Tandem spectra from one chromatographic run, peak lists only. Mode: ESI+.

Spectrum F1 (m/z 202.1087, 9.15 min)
> 161.0820|999
> 120.0557|177
> 202.1087|146
> 162.0870|69
> 79.0296|59
> 179.0928|58
> 93.0450|47
> 95.0607|41
> 121.0634|38
> 134.0711|32

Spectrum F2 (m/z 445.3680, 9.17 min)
> 165.0910|999
> 151.0754|853
> 57.0706|805
> 69.0705|724
> 203.1064|676
> 197.0444|562
> 71.0861|461
> 81.0703|458
> 177.0910|449
> 83.0860|449
> 95.0860|347
> 97.1016|343
> 139.0756|308
> 55.0549|281
> 189.0912|271
> 221.0815|262
> 163.0753|223
> 109.1014|211
> 175.1124|207
> 135.0805|206
> 217.1224|135
> 191.1067|133
> 164.0836|128
> 181.0859|105
> 179.0706|104
> 163.1116|99
> 111.1175|97
> 205.1228|97

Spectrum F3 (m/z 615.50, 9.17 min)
> 95.0859|999
> 81.0704|937
> 93.0702|697
> 135.1167|653
> 69.0704|634
> 67.0547|613
> 107.0857|580
> 121.1014|576
> 83.0860|518
> 71.0862|498
> 109.1015|491
> 179.1430|480
> 79.0548|394
> 161.1322|330
> 133.1013|316
> 55.0549|316
> 89.0602|310
> 119.0857|298
> 105.0702|295
> 97.1014|276
> 91.0545|271
> 147.1168|251
> 99.0808|234
> 149.1327|231
> 123.1171|228
> 145.1013|180
> 133.0862|167
> 159.1167|163

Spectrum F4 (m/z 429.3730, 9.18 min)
> 165.0908|999
> 57.0705|196
> 163.1114|163
> 71.0860|141
> 191.1063|135
> 177.0907|132
> 205.1219|123
> 85.1015|89
> 149.0957|83
> 81.0702|71
> 95.0858|71
> 175.1115|61
> 219.1378|50
> 166.0942|48
> 109.1013|46
> 164.0823|44
> 69.0703|34
> 83.0859|32

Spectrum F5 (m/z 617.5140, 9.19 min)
> 95.0858|999
> 81.0703|963
> 121.1012|583
> 67.0548|565
> 93.0702|529
> 109.1012|526
> 107.0857|490
> 83.0859|456
> 135.1166|449
> 69.0704|410
> 97.1013|374
> 149.1326|293
> 79.0547|288
> 133.1008|279
> 57.0705|262
> 119.0856|257
> 261.2208|253
> 123.1171|239
> 55.0548|224
> 147.1163|217
> 131.0857|210
> 163.1479|208
> 145.1018|198
> 161.1321|197
> 159.1167|196
> 71.0860|191
> 105.0701|179
> 187.1482|161

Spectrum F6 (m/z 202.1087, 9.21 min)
> 161.0820|999
> 120.0556|169
> 202.1084|137
> 93.0450|57
> 162.0862|56
> 79.0295|50
> 179.0924|45
> 121.0636|42
> 134.0711|36

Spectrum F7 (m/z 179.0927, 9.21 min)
> 137.0821|999
> 56.0138|280
> 95.0607|255
> 179.0931|162
> 97.0399|158
> 136.0869|108
> 110.0715|83
> 138.1025|79
> 161.0822|62
> 97.0761|51
> 68.0499|50
> 120.0557|42
> 162.1023|39
> 137.1071|39

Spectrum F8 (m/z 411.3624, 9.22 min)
> 411.3622|999
> 81.0704|724
> 95.0860|138
> 107.0494|134
> 71.0860|122
> 157.1011|107
> 109.1013|106
> 107.0861|87
> 69.0704|73
> 93.0703|66
> 57.0705|66
> 135.1167|65
> 147.1171|57
> 163.1484|55
> 149.1326|51
> 123.1170|50
> 121.1015|49
> 393.3513|47
> 83.0859|46
> 133.1013|42
> 79.0547|42
> 175.1117|42
> 97.1014|41
> 85.1015|25
> 105.0702|25
> 67.0547|24
> 111.1171|22

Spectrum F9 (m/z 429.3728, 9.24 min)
> 165.0908|999
> 57.0705|181
> 163.1116|137
> 71.0861|131
> 205.1220|125
> 191.1063|123
> 149.0959|116
> 177.0909|115
> 85.1015|85
> 95.0858|71
> 81.0703|68
> 164.0832|65
> 175.1114|62
> 219.1382|60
> 166.0940|49
> 69.0703|41
> 311.2927|40
> 83.0858|39
> 189.1273|33
> 109.1013|31
> 97.1014|31
> 187.1120|31

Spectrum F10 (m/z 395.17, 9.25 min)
> 98.0968|999
> 311.1172|543
> 182.1538|142
> 312.1201|50
> 57.0706|48
> 159.1166|46
> 145.1011|40
> 81.0703|37
> 95.0861|35
> 69.0705|34
> 99.1003|32
> 147.1169|31
> 109.1015|30

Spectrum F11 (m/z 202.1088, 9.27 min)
> 161.0820|999
> 120.0557|149
> 202.1085|115
> 179.0924|60
> 93.0450|59
> 79.0296|56
> 162.0870|46
> 134.0714|35

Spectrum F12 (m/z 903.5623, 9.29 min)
> 538.2567|999
> 537.2495|807
> 503.2444|714
> 565.2447|658
> 521.2548|440
> 547.2338|210
> 566.2477|181
> 504.2462|169
> 539.2607|167
> 493.2615|166
> 607.2535|137
> 465.2272|105
> 494.2698|102
> 466.2353|95
> 522.2582|92
> 625.2669|86
> 581.2751|85
> 548.2357|73
> 523.2343|69
> 606.2438|63
> 520.2441|58
> 477.2635|55
> 579.2537|55
> 492.2165|54
> 451.2118|53
> 69.0703|45
> 491.2075|41

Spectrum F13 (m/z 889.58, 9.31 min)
> 532.2429|999
> 560.2376|564
> 531.2396|550
> 516.2476|379
> 592.2642|336
> 504.2483|334
> 533.2457|317
> 550.2535|289
> 559.2343|259
> 486.2408|227
> 515.2448|222
> 503.2447|220
> 485.2337|198
> 561.2411|190
> 591.2603|184
> 549.2495|181
> 610.2747|130
> 476.2119|124
> 522.2645|109
> 551.2587|106
> 593.2661|102
> 460.2217|95
> 517.2497|92
> 505.2519|88
> 609.2703|86
> 514.2333|78
> 521.2580|74
> 542.2263|74

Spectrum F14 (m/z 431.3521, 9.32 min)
> 167.0702|999
> 57.0706|355
> 71.0862|297
> 151.0753|280
> 69.0705|231
> 165.0909|225
> 83.0860|219
> 85.1016|150
> 165.0547|146
> 95.0859|136
> 189.0910|125
> 193.0859|117
> 97.1015|116
> 207.1013|115
> 179.0701|95
> 55.0550|89
> 81.0704|89
> 109.1013|80
> 203.1067|76
> 137.0597|72
> 177.0909|69
> 168.0741|61
> 221.1174|60
> 166.0945|59
> 179.1066|56
> 111.1171|52
> 175.1121|51
> 175.0755|49

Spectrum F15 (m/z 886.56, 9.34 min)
> 531.2400|999
> 559.2346|513
> 503.2450|348
> 591.2609|320
> 515.2451|314
> 549.2504|235
> 485.2343|222
> 609.2715|126
> 521.2604|109
> 547.2342|100
> 475.2112|97
> 548.2414|87
> 541.2242|82
> 459.2175|68
> 513.2292|51
> 486.2048|50
> 477.2253|47
> 550.2576|41
> 502.2365|38
> 536.2416|33
> 608.2633|31
> 69.0706|31

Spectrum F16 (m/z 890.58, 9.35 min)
> 532.2426|999
> 533.2457|911
> 561.2406|494
> 560.2371|464
> 531.2393|374
> 504.2478|368
> 516.2466|348
> 517.2507|341
> 593.2663|334
> 505.2516|313
> 486.2378|297
> 592.2637|269
> 550.2526|256
> 551.2562|242
> 534.2488|194
> 487.2458|193
> 515.2410|187
> 503.2439|183
> 559.2336|163
> 485.2330|138
> 562.2428|134
> 522.2629|134
> 611.2772|133
> 549.2485|122
> 610.2715|110
> 523.2655|98
> 477.2140|94
> 543.2316|86

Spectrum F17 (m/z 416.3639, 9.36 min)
> 151.0755|999
> 191.1068|257
> 150.0677|251
> 177.0912|115
> 152.0805|91
> 416.3650|66
> 205.1226|45

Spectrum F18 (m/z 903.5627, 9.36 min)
> 538.2574|999
> 565.2451|806
> 537.2504|731
> 503.2452|725
> 521.2559|387
> 547.2343|282
> 566.2488|207
> 504.2489|180
> 607.2543|166
> 493.2646|159
> 539.2628|151
> 465.2288|122
> 466.2359|106
> 548.2392|98
> 519.2390|98
> 581.2767|97
> 492.2059|90
> 522.2617|87
> 494.2673|86
> 491.2023|86
> 625.2681|79
> 520.2453|79
> 606.2484|70
> 477.2692|69
> 579.2639|66
> 523.2352|64
> 501.2305|62
> 451.2122|56

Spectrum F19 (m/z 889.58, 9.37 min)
> 532.2428|999
> 531.2397|558
> 560.2375|541
> 516.2478|345
> 504.2483|341
> 592.2639|304
> 533.2457|298
> 550.2534|282
> 559.2341|264
> 486.2394|256
> 503.2442|230
> 515.2439|228
> 561.2407|191
> 549.2479|188
> 485.2333|180
> 591.2592|155
> 551.2578|130
> 610.2740|126
> 593.2667|122
> 517.2510|107
> 522.2636|106
> 505.2532|101
> 476.2099|98
> 542.2269|83
> 460.2204|75
> 609.2688|74
> 521.2610|72
> 514.2325|69

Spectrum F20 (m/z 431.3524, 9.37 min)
> 167.0703|999
> 165.0910|372
> 57.0706|333
> 151.0755|333
> 71.0862|252
> 207.1021|167
> 69.0704|167
> 165.0547|166
> 193.0858|162
> 95.0859|149
> 85.1017|143
> 137.0597|116
> 179.0702|107
> 81.0704|103
> 83.0860|102
> 311.2942|98
> 177.0911|98
> 97.1016|98
> 203.1066|87
> 179.1064|85
> 217.1225|82
> 189.0914|81
> 164.0825|77
> 109.1013|74
> 175.0753|72
> 168.0737|71
> 221.1173|36
> 55.0549|35

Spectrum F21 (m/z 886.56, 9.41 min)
> 531.2400|999
> 559.2346|540
> 503.2450|391
> 591.2609|327
> 515.2451|315
> 549.2504|259
> 485.2343|224
> 547.2343|136
> 609.2712|126
> 521.2603|119
> 475.2111|108
> 548.2413|102
> 541.2241|78
> 459.2171|73
> 513.2294|56
> 486.2030|54
> 477.2253|46
> 607.2558|43
> 502.2367|42
> 579.2614|42
> 550.2581|41
> 608.2626|35
> 536.2416|34
> 69.0706|32
> 501.2296|32
> 484.2267|31
> 535.2295|31

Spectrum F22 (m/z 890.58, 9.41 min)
> 532.2432|999
> 533.2463|972
> 561.2411|541
> 560.2382|520
> 516.2477|375
> 531.2408|366
> 593.2666|346
> 517.2520|331
> 504.2483|330
> 592.2638|291
> 505.2528|288
> 550.2524|281
> 486.2390|276
> 551.2568|267
> 534.2505|208
> 515.2420|183
> 487.2462|182
> 559.2355|165
> 503.2422|158
> 610.2731|150
> 611.2773|147
> 549.2488|137
> 485.2341|132
> 522.2650|124
> 562.2448|115
> 477.2166|108
> 460.2206|102
> 476.2111|101

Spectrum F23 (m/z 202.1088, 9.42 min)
> 161.0822|999
> 120.0558|154
> 202.1091|102
> 64.0499|89
> 179.0926|60
> 93.0449|50
> 79.0296|43
> 162.0871|42
> 121.0642|41
> 134.0712|40

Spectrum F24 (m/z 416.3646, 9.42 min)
> 151.0754|999
> 150.0676|263
> 191.1065|216
> 152.0806|101
> 177.0909|100
> 416.3637|77
> 205.1226|37
> 163.0755|33
> 57.0706|33
> 71.0860|32

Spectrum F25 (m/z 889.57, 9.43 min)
> 532.2427|999
> 531.2396|509
> 560.2374|496
> 516.2480|333
> 504.2481|314
> 533.2457|313
> 592.2639|311
> 559.2341|273
> 550.2529|248
> 486.2398|243
> 503.2439|216
> 515.2435|209
> 549.2480|190
> 485.2335|171
> 591.2605|161
> 561.2407|150
> 610.2736|132
> 522.2633|107
> 551.2577|102
> 476.2105|98
> 593.2666|97
> 517.2518|96
> 505.2535|95
> 542.2263|81
> 460.2208|80
> 477.2169|77
> 609.2698|71
> 514.2327|69

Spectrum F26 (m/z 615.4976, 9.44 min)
> 95.0859|999
> 81.0704|889
> 67.0548|699
> 109.1015|571
> 121.1016|562
> 107.0858|480
> 69.0705|469
> 93.0703|468
> 135.1167|404
> 133.1010|381
> 119.0856|330
> 149.1325|324
> 79.0549|323
> 147.1172|319
> 83.0860|318
> 123.1168|297
> 131.0855|264
> 97.1014|257
> 145.1013|241
> 105.0701|224
> 55.0548|213
> 173.1323|204
> 261.2217|189
> 159.1169|183
> 57.0704|180
> 161.1321|163
> 91.0545|154
> 137.1326|149

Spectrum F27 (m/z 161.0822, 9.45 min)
> 161.0822|999
> 120.0558|655
> 121.0638|620
> 93.0452|250
> 134.0714|228
> 79.0296|191
> 68.0501|149
> 80.0374|92
> 96.0448|67
> 119.0606|63
> 133.0632|61
> 138.0662|57
> 95.0609|56
> 135.0664|48
> 119.0858|48
> 105.0704|46
> 54.0345|45
> 67.0297|44
> 107.0605|40
> 108.0560|34
> 66.0344|28

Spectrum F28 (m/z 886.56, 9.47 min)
> 531.2394|999
> 559.2341|522
> 503.2444|410
> 591.2603|326
> 515.2444|310
> 549.2500|250
> 485.2339|217
> 547.2336|168
> 521.2604|124
> 609.2710|117
> 548.2402|111
> 475.2088|98
> 541.2234|83
> 459.2169|66
> 579.2607|53
> 486.2029|51
> 607.2563|50
> 477.2239|48
> 513.2288|48
> 502.2367|45
> 550.2574|42
> 501.2283|41
> 504.2530|41
> 536.2410|36
> 608.2630|32

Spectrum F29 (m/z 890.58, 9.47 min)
> 532.2424|999
> 533.2456|980
> 560.2366|498
> 561.2395|497
> 516.2473|362
> 504.2480|348
> 593.2667|344
> 486.2384|318
> 517.2505|311
> 505.2523|295
> 531.2399|292
> 592.2628|275
> 551.2578|268
> 550.2526|256
> 487.2451|227
> 503.2417|209
> 515.2404|191
> 549.2471|167
> 534.2468|165
> 559.2335|158
> 485.2316|129
> 610.2729|128
> 611.2753|128
> 523.2654|127
> 522.2625|119
> 477.2144|102
> 562.2458|100
> 594.2715|93

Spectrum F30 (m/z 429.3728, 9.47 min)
> 165.0908|999
> 57.0705|196
> 71.0861|162
> 163.1113|153
> 177.0909|130
> 205.1223|128
> 191.1063|115
> 164.0827|91
> 149.0963|78
> 85.1018|76
> 311.2950|73
> 69.0706|61
> 81.0705|60
> 175.1124|56
> 95.0859|49

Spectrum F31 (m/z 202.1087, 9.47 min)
> 161.0820|999
> 120.0557|133
> 202.1086|108
> 179.0927|50
> 79.0295|44
> 162.0870|40
> 134.0712|38
> 119.0605|36
> 121.0640|36
> 93.0450|33

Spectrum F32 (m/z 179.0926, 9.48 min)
> 137.0821|999
> 56.0138|269
> 95.0606|259
> 97.0398|164
> 179.0928|150
> 136.0867|79
> 110.0715|69
> 138.1024|62
> 68.0500|55
> 120.0557|46
> 162.1023|44
> 97.0761|41
> 161.0820|40
> 96.0558|37

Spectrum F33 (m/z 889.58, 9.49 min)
> 532.2419|999
> 560.2366|518
> 531.2391|516
> 516.2475|338
> 533.2458|313
> 592.2626|310
> 504.2474|301
> 550.2529|270
> 559.2339|256
> 486.2393|239
> 503.2433|238
> 549.2472|195
> 515.2441|190
> 485.2324|187
> 561.2399|155
> 610.2736|140
> 591.2596|132
> 551.2563|118
> 593.2666|112
> 476.2119|110
> 505.2527|108
> 522.2643|103
> 542.2265|100
> 517.2509|92
> 460.2195|82
> 521.2576|72
> 514.2336|65
> 69.0705|65

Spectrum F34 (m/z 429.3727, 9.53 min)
> 165.0909|999
> 57.0706|187
> 163.1115|180
> 71.0861|162
> 177.0908|144
> 191.1065|137
> 205.1222|128
> 149.0959|125
> 85.1016|84
> 95.0859|65
> 175.1117|61
> 81.0703|60
> 219.1377|58
> 166.0941|52
> 69.0704|47
> 109.1013|40
> 201.1268|35
> 83.0859|32
> 187.1119|31

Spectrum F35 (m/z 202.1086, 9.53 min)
> 161.0820|999
> 120.0557|147
> 202.1089|110
> 179.0926|52
> 93.0452|51
> 162.0860|46
> 79.0297|46
> 134.0714|44
> 121.0640|36

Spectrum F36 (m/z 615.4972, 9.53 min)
> 81.0704|999
> 95.0859|989
> 67.0547|593
> 109.1014|528
> 69.0704|463
> 107.0857|383
> 121.1015|379
> 133.1013|349
> 93.0703|346
> 119.0858|327
> 147.1171|303
> 83.0859|290
> 161.1326|280
> 135.1169|279
> 123.1168|269
> 97.1015|246
> 105.0701|245
> 79.0547|242
> 55.0549|235
> 159.1169|219
> 131.0853|211
> 145.1015|211
> 89.0600|204
> 57.0706|130
> 175.1478|107
> 149.1326|103
> 337.2736|93
> 187.1480|87

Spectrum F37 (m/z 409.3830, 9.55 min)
> 95.0860|999
> 137.1326|819
> 81.0704|750
> 109.1015|426
> 123.1170|331
> 121.1015|265
> 149.1328|248
> 135.1169|240
> 107.0859|222
> 83.0861|216
> 69.0705|192
> 133.1014|141
> 147.1168|129
> 163.1483|129
> 161.1327|122
> 175.1482|107
> 93.0704|106
> 57.0706|97
> 64.0278|95
> 64.0316|90
> 229.1958|87
> 189.1643|86
> 67.0549|85
> 97.1016|75
> 215.1801|75
> 119.0858|75
> 203.1795|67
> 177.1636|63

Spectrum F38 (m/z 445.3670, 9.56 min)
> 69.0704|999
> 57.0705|921
> 83.0859|841
> 137.0595|826
> 139.0751|764
> 71.0860|658
> 97.1015|525
> 95.0858|500
> 85.1016|409
> 81.0702|392
> 151.0752|380
> 165.0910|364
> 111.1170|321
> 64.0689|316
> 55.0550|311
> 64.0726|265
> 417.3720|253
> 109.1012|233
> 177.0910|207
> 93.0702|203
> 107.0856|198
> 193.1216|195
> 149.1324|178
> 67.0546|176
> 121.1013|176
> 165.0544|171
> 179.1067|162
> 399.3613|155

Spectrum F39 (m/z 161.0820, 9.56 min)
> 161.0821|999
> 120.0557|720
> 121.0637|530
> 79.0295|299
> 93.0450|257
> 134.0712|179
> 68.0500|178
> 80.0373|121
> 105.0702|84
> 138.0664|71
> 119.0606|68
> 119.0858|67
> 96.0447|65
> 95.0606|61
> 107.0605|60
> 54.0344|50
> 133.0633|44
> 92.0496|43
> 159.0669|41
> 67.0296|24
> 133.1010|23
> 108.0561|22
> 69.0451|22

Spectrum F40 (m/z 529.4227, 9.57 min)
> 529.4221|999
> 81.0704|110
> 119.0856|81
> 95.0860|74
> 516.6599|64
> 382.8611|60
> 67.0547|57

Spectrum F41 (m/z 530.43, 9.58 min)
> 530.4281|999
> 81.0704|122
> 119.0861|89
> 212.7708|85
> 95.0858|79
> 345.8235|76
> 392.2697|76

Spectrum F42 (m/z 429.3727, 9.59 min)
> 165.0912|999
> 57.0707|179
> 163.1118|148
> 71.0862|140
> 191.1068|132
> 205.1224|131
> 177.0912|129
> 149.0962|109
> 85.1017|78
> 95.0860|61
> 166.0946|61
> 64.0156|60
> 81.0705|57
> 164.0831|56
> 175.1121|56
> 219.1384|50
> 69.0706|33
> 233.1537|32
> 83.0861|30
> 201.1271|30
> 109.1015|30

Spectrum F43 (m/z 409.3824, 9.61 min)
> 95.0860|999
> 137.1325|822
> 81.0704|747
> 109.1015|483
> 123.1170|327
> 121.1014|294
> 135.1170|257
> 149.1324|253
> 107.0859|239
> 69.0704|196
> 141.0546|139
> 161.1324|136
> 133.1012|124
> 163.1479|124
> 147.1169|121
> 119.0858|113
> 83.0860|113
> 93.0704|111
> 97.1016|107
> 175.1487|106
> 203.1799|105
> 57.0706|94
> 67.0549|92
> 215.1795|85
> 177.1641|80
> 191.1795|79
> 257.2275|77
> 105.0704|72

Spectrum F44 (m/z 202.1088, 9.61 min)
> 161.0822|999
> 120.0558|150
> 202.1087|129
> 93.0453|58
> 179.0934|50
> 162.0866|50
> 134.0713|43
> 121.0636|42
> 79.0297|39
> 68.0501|33

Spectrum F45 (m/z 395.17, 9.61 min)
> 98.0969|999
> 311.1176|564
> 182.1540|179
> 312.1211|50
> 57.0705|45
> 81.0704|38
> 395.1752|35
> 69.0706|31

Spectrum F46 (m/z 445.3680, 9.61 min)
> 69.0705|999
> 57.0706|784
> 139.0754|771
> 83.0860|736
> 137.0598|706
> 71.0861|631
> 97.1016|532
> 81.0705|423
> 95.0860|405
> 151.0755|386
> 165.0909|339
> 111.1171|286
> 177.0908|279
> 417.3749|270
> 109.1015|264
> 85.1018|253
> 55.0550|248
> 107.0858|246
> 193.1230|211
> 121.1015|196
> 163.1483|189
> 165.0546|164
> 179.1065|163
> 149.1324|154
> 93.0702|148
> 138.0669|147
> 135.1168|144
> 189.1274|133

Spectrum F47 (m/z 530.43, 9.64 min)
> 81.0701|999
> 109.1012|619
> 530.4263|594
> 377.4260|538
> 453.1643|524
> 365.0972|471
> 135.1165|455
> 218.7911|445
> 99.8597|441
> 147.1165|427

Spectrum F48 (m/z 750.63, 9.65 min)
> 750.6306|999
> 465.3583|19
> 93.0704|13
> 81.0705|9
> 214.7851|9
> 57.0704|9
> 71.0859|8

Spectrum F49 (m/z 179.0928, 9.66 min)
> 137.0821|999
> 56.0138|276
> 95.0607|260
> 97.0400|196
> 179.0931|165
> 136.0869|108
> 110.0717|98
> 138.1023|87
> 162.1024|80
> 68.0499|53
> 97.0762|46
> 96.0560|42
> 112.0871|42
> 161.0822|38
> 120.0549|35

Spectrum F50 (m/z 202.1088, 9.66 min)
> 161.0822|999
> 120.0558|160
> 202.1085|115
> 79.0295|65
> 93.0452|51
> 121.0640|48
> 179.0930|48
> 162.0872|39
> 134.0714|39

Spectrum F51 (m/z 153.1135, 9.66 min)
> 153.1133|999
> 112.0873|783
> 136.0869|563
> 95.0608|308
> 111.0919|283
> 110.0715|150
> 109.0762|146
> 70.0658|140
> 85.0764|130
> 68.0501|116
> 59.0610|104
> 71.0610|94
> 111.0804|94
> 122.0713|85
> 97.0763|84
> 135.0915|70
> 94.0653|54
> 58.0658|52
> 126.1027|48
> 83.0607|29
> 69.0453|28
> 56.0502|25

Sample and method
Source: Euphorbiaceae
Acquired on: Q-Exactive Plus
Preparation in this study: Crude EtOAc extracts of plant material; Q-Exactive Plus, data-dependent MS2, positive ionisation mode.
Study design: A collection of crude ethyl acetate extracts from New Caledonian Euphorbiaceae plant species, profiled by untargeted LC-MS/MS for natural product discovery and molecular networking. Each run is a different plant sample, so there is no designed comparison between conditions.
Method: Q-Exactive Plus, ddMS2, positive mode
Extract: ethyl acetate
Material: plant crude extract
Setting: New Caledonia
Title: New Caledonian Euphorbiaceae part1
Accession: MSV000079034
